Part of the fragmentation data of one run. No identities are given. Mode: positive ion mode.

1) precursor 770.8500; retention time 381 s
- High (> 30 %): 226.9510,184.0736,158.9641,90.9765
- Mid (5–30 %): 86.0970,396.4022,668.6485,254.7607,401.2578
- Low (≤ 5 %): 149.0428,154.8619,53.0732,85.9740

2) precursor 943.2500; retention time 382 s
- High (> 30 %): 91.0572,237.0786
- Mid (5–30 %): 357.0673,239.0766,238.0832,73.0476,167.0575,361.0324,287.0116,356.0742,358.0733,285.0126,300.0655,299.0638,301.0612,146.9830,355.0756,362.0321,286.0130,240.0786,302.0620,359.0720

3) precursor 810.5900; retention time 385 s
- High (> 30 %): 184.0733,146.9816
- Mid (5–30 %): 86.0964
- Low (≤ 5 %): 87.0446,627.5390,69.0702,59.0498,95.0864,158.9670,91.9238,479.2704,298.3581,121.8503,111.1180

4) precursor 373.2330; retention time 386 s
- High (> 30 %): 90.9765,327.2264
- Mid (5–30 %): 328.2360
- Low (≤ 5 %): 337.0512,158.9649,60.8992,72.0723

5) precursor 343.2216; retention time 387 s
- High (> 30 %): 343.2221,107.9679
- Mid (5–30 %): 90.9774,299.1978,89.0607
- Low (≤ 5 %): 133.0873,206.8911,180.9988

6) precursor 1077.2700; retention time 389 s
- High (> 30 %): 91.0572,357.0678,356.0703
- Mid (5–30 %): 355.0688,167.0555,73.0471,285.0135,301.0582,299.0653,358.0685,361.0321,359.0332,360.0335,225.0457,300.0659,362.0336,287.0114,286.0138,431.0951,93.0550,302.0647,371.1060

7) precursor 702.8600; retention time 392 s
- High (> 30 %): 226.9512,158.9640,90.9765
- Mid (5–30 %): 362.9275,294.9389,226.9307
- Low (≤ 5 %): 447.9133,121.8491,374.3263,475.5496,229.0066,109.9583,113.1538,160.8990,143.9837

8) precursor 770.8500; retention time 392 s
- High (> 30 %): 226.9512,158.9639,90.9765,184.0733
- Mid (5–30 %): 362.9317,226.9305
- Low (≤ 5 %): 159.9697,752.0977,294.9411,563.5938,505.2187,621.3726,130.1432

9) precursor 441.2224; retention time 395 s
- High (> 30 %): 90.9765,327.2258,373.2322
- Mid (5–30 %): 87.0448,374.2414,328.2343,226.9571,104.9666,73.0290,234.2197
- Low (≤ 5 %): 85.1019,59.0498,55.9960

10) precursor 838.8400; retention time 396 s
- High (> 30 %): 226.9511,90.9766,158.9639,184.0736
- Mid (5–30 %): 362.9312,87.0446,445.9134,73.0292,445.9704,104.8471,122.0903
- Low (≤ 5 %): 190.1582,69.9548,178.9279,59.0499,78.9183

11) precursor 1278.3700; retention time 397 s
- High (> 30 %): 91.0572,299.0610,239.0988,167.0560,225.0461,355.0755,359.0332
- Mid (5–30 %): 285.0112,300.0639,73.0475,357.0739,91.0521,241.0933,429.0991,691.5377,301.0637,149.0466,221.0859,1047.3013,401.7995,313.3719,240.0971

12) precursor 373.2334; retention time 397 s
- High (> 30 %): 90.9766,327.2261
- Mid (5–30 %): 328.2318,373.2368
- Low (≤ 5 %): 185.2327,80.9553,108.9096

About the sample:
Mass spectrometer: Q Exactive
Preparation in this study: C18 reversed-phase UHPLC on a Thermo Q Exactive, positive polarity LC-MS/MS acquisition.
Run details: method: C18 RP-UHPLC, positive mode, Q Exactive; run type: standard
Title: ONR HumanStudy
MassIVE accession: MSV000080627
